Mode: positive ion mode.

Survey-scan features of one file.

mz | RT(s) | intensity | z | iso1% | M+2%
594.748 | 47 | 1.8e2 | - | - | -
678.709 | 47 | 1.7e2 | - | - | -
762.670 | 47 | 1.6e2 | - | - | -
662.736 | 47 | 1.4e2 | - | - | -
746.694 | 47 | 1.2e2 | - | - | -
830.656 | 47 | 1.2e2 | - | - | -
258.905 | 47 | 1.0e2 | - | - | -
930.595 | 47 | 9.9e1 | - | - | -
998.582 | 47 | 9.9e1 | - | - | -
410.856 | 47 | 9.0e1 | - | - | -
1000.588 | 47 | 8.0e1 | - | - | -
848.641 | 47 | 7.8e1 | - | - | -
1084.548 | 47 | 7.4e1 | - | - | -
1068.557 | 47 | 6.1e1 | - | - | -
290.848 | 47 | 2.2e3 | - | - | -
206.884 | 47 | 1.4e3 | - | - | -
122.924 | 47 | 9.8e2 | - | - | -
292.850 | 47 | 7.2e2 | - | - | -
526.759 | 47 | 5.7e2 | - | - | -
542.734 | 47 | 4.5e2 | - | - | -
458.772 | 47 | 4.4e2 | - | - | -
190.914 | 47 | 3.2e2 | - | - | -
426.826 | 47 | 2.9e2 | - | - | -
528.758 | 47 | 2.7e2 | - | - | -
544.733 | 47 | 2.6e2 | - | - | -
124.925 | 47 | 2.2e2 | - | - | -
460.772 | 47 | 2.1e2 | - | - | -
358.838 | 47 | 2.1e2 | - | - | -
512.784 | 47 | 1.6e2 | - | - | -
846.632 | 47 | 1.1e2 | - | - | -
291.856 | 47 | 9.9e1 | - | - | -
374.813 | 47 | 9.5e1 | - | - | -
696.681 | 47 | 7.9e1 | - | - | -
212.848 | 48 | 2.5e2 | - | - | -
175.121 | 49 | 2.8e2 | - | - | -
105.112 | 49 | 9.5e1 | - | - | -
147.076 | 50 | 9.0e2 | - | - | -
305.139 | 50 | 1.2e2 | - | - | -
184.074 | 50 | 1.2e2 | - | - | -
298.995 | 50 | 7.7e1 | - | - | -
130.047 | 50 | 5.4e2 | - | - | -
258.114 | 51 | 1.1e2 | - | - | -
131.056 | 51 | 5.9e1 | - | - | -
120.067 | 51 | 5.3e1 | - | - | -
148.058 | 51 | 6.9e2 | - | - | -
104.072 | 51 | 2.2e2 | - | - | -
102.056 | 51 | 1.4e2 | - | - | -
149.065 | 51 | 7.6e1 | - | - | -
127.042 | 52 | 6.5e1 | - | - | -
219.029 | 53 | 2.0e2 | - | - | -
203.055 | 53 | 1.7e2 | - | - | -
564.219 | 53 | 1.3e2 | - | - | -
455.118 | 53 | 7.4e2 | 1 | 19 | -
439.144 | 53 | 1.8e2 | - | - | -
138.053 | 54 | 4.1e2 | - | - | -
116.069 | 55 | 3.1e2 | - | - | -
161.095 | 55 | 8.5e1 | - | - | -
489.198 | 56 | 1.0e2 | - | - | -
325.113 | 56 | 9.7e2 | 1 | 15 | -
543.133 | 56 | 8.2e2 | 1 | 23 | 13
127.039 | 56 | 4.6e2 | - | - | -
343.125 | 56 | 3.8e2 | - | - | -
335.068 | 56 | 3.8e2 | 1 | 15 | -
145.052 | 56 | 2.8e2 | 1 | 8 | -
363.074 | 56 | 2.5e2 | - | - | -
705.187 | 56 | 2.4e2 | 1 | 33 | -
505.178 | 56 | 2.4e2 | - | - | -
289.095 | 56 | 1.8e2 | - | - | -
685.234 | 56 | 1.8e2 | - | - | -
163.062 | 56 | 1.8e2 | - | - | -
487.167 | 56 | 1.7e2 | - | - | -
366.114 | 56 | 1.6e2 | - | - | -
123.059 | 56 | 1.1e2 | - | - | -
384.084 | 56 | 8.6e1 | - | - | -
145.050 | 57 | 2.9e2 | 1 | 8 | -
276.122 | 57 | 2.3e2 | - | - | -
261.042 | 57 | 1.2e2 | - | - | -
686.253 | 57 | 6.3e1 | - | - | -
900.218 | 57 | 6.0e1 | - | - | -
348.072 | 57 | 6.7e2 | 1 | 13 | -
276.126 | 57 | 1.8e2 | - | - | -
783.227 | 57 | 1.1e2 | - | - | -
279.047 | 57 | 1.1e2 | - | - | -
883.259 | 57 | 8.4e1 | - | - | -
1065.316 | 57 | 8.1e1 | 1 | 54 | -
441.107 | 57 | 7.7e1 | - | - | -
712.700 | 57 | 6.6e1 | 2 | 72 | -
381.072 | 58 | 2.4e3 | - | - | -
365.106 | 58 | 8.0e2 | - | - | -
707.219 | 58 | 1.7e2 | 1 | 25 | -
738.155 | 58 | 1.5e2 | 1 | 56 | -
783.217 | 58 | 9.2e1 | - | - | -
432.174 | 58 | 7.2e1 | - | - | -
1407.430 | 58 | 6.2e1 | - | - | -
360.152 | 58 | 5.7e1 | - | - | -
885.245 | 58 | 5.6e1 | - | - | -
382.083 | 58 | 5.9e2 | - | - | -
723.203 | 58 | 2.2e2 | 1 | 30 | -
576.102 | 58 | 9.6e1 | - | - | -
541.140 | 58 | 8.9e1 | 2 | 50 | -
448.171 | 58 | 7.7e1 | - | - | -
384.077 | 58 | 7.1e1 | - | - | -
558.085 | 58 | 6.8e1 | - | - | -
134.046 | 58 | 5.4e1 | - | - | -
263.020 | 59 | 2.4e2 | - | - | -
476.166 | 59 | 8.9e1 | - | - | -
503.209 | 59 | 7.9e1 | - | - | -
836.130 | 59 | 6.6e1 | - | - | -
837.135 | 60 | 9.0e1 | 1 | 31 | 27
460.207 | 60 | 1.3e2 | - | - | -
396.039 | 60 | 9.3e1 | - | - | -
460.202 | 61 | 1.1e2 | - | - | -
118.088 | 61 | 8.2e1 | - | - | -
275.996 | 61 | 6.9e1 | - | - | -
118.087 | 77 | 1.1e2 | - | - | -
348.073 | 78 | 7.8e2 | 1 | 17 | -
484.122 | 78 | 1.4e2 | - | - | -
161.094 | 79 | 8.5e1 | - | - | -
364.073 | 79 | 7.7e1 | - | - | -
133.034 | 85 | 9.7e1 | - | - | -
150.059 | 85 | 1.4e2 | 1 | 12 | -
462.984 | 88 | 9.2e1 | 1 | 36 | -
169.014 | 88 | 2.9e2 | - | - | -
242.995 | 88 | 1.2e2 | - | - | -
125.025 | 88 | 9.5e1 | - | - | -
113.025 | 88 | 9.1e1 | - | - | -
143.035 | 88 | 8.4e1 | - | - | -
141.021 | 88 | 7.3e1 | - | - | -
337.092 | 89 | 2.7e2 | - | - | -
222.061 | 89 | 6.7e1 | - | - | -
450.980 | 89 | 6.0e1 | 1 | 34 | -
141.017 | 89 | 5.3e1 | - | - | -
393.986 | 89 | 1.3e2 | - | - | -
437.977 | 89 | 1.2e2 | - | - | -
322.089 | 89 | 1.1e2 | 2 | 32 | -
338.090 | 89 | 5.6e1 | - | - | -
129.021 | 90 | 1.3e2 | - | - | -
139.004 | 90 | 1.0e2 | - | - | -
229.156 | 91 | 5.1e1 | - | - | -
130.051 | 95 | 5.5e1 | - | - | -
123.046 | 98 | 1.9e2 | - | - | -
165.056 | 99 | 1.8e2 | - | - | -
643.168 | 102 | 5.9e1 | - | - | -
322.088 | 103 | 1.3e2 | - | - | -
130.051 | 103 | 5.4e1 | - | - | -
141.962 | 106 | 8.4e1 | - | - | -
332.136 | 109 | 1.4e2 | - | - | -
332.140 | 110 | 1.4e2 | - | - | -
113.035 | 110 | 7.7e1 | - | - | -
182.081 | 112 | 4.3e2 | - | - | -
136.077 | 112 | 1.5e2 | - | - | -
130.054 | 112 | 5.9e1 | - | - | -
666.076 | 112 | 5.2e1 | - | - | -
307.080 | 113 | 5.1e2 | 2 | 32 | -
613.163 | 113 | 4.0e2 | 1 | 25 | 16
165.055 | 113 | 2.9e2 | 1 | 14 | -
484.118 | 113 | 1.5e2 | - | - | -
346.056 | 113 | 1.3e2 | - | - | -
308.084 | 113 | 1.2e2 | - | - | -
355.078 | 113 | 8.3e1 | - | - | -
183.088 | 113 | 7.0e1 | - | - | -
130.050 | 113 | 5.7e1 | - | - | -
123.046 | 113 | 5.1e1 | - | - | -
101.024 | 113 | 1.4e2 | - | - | -
289.977 | 113 | 6.5e1 | - | - | -
348.074 | 117 | 2.5e2 | 1 | 8 | -
132.102 | 117 | 2.4e2 | - | - | -
269.110 | 119 | 3.3e2 | - | - | -
136.063 | 119 | 2.8e2 | 1 | 10 | -
132.101 | 122 | 4.0e2 | - | - | -
284.105 | 123 | 6.8e1 | - | - | -
152.061 | 123 | 9.9e1 | - | - | -
158.964 | 126 | 5.5e1 | - | - | -
229.162 | 130 | 8.8e1 | - | - | -
120.082 | 152 | 3.0e2 | 1 | 16 | -
166.086 | 153 | 4.9e2 | 1 | 16 | -
158.966 | 155 | 5.7e1 | - | - | -
434.170 | 156 | 5.7e1 | - | - | -
404.155 | 162 | 7.3e1 | - | - | -
422.163 | 162 | 5.3e1 | - | - | -
308.098 | 163 | 7.3e1 | - | - | -
219.138 | 164 | 9.1e1 | - | - | -
219.055 | 171 | 1.5e2 | - | - | -
474.178 | 175 | 2.7e2 | 1 | 17 | -
141.961 | 181 | 7.2e1 | - | - | -
501.126 | 183 | 1.4e2 | - | - | -
448.198 | 188 | 2.8e2 | 1 | 27 | -
188.073 | 191 | 2.6e2 | - | - | -
205.101 | 191 | 1.1e2 | - | - | -
406.135 | 193 | 7.4e1 | - | - | -
561.247 | 195 | 1.8e2 | - | - | -
158.965 | 200 | 6.1e1 | - | - | -
158.963 | 210 | 6.0e1 | - | - | -
611.165 | 211 | 6.5e1 | - | - | -
581.150 | 216 | 4.0e3 | 1 | 33 | 9
1161.296 | 216 | 1.0e2 | - | - | -
613.144 | 216 | 8.6e1 | - | - | -
608.115 | 216 | 6.5e1 | - | - | -
579.140 | 217 | 6.1e1 | - | - | -
438.200 | 218 | 8.0e1 | - | - | -
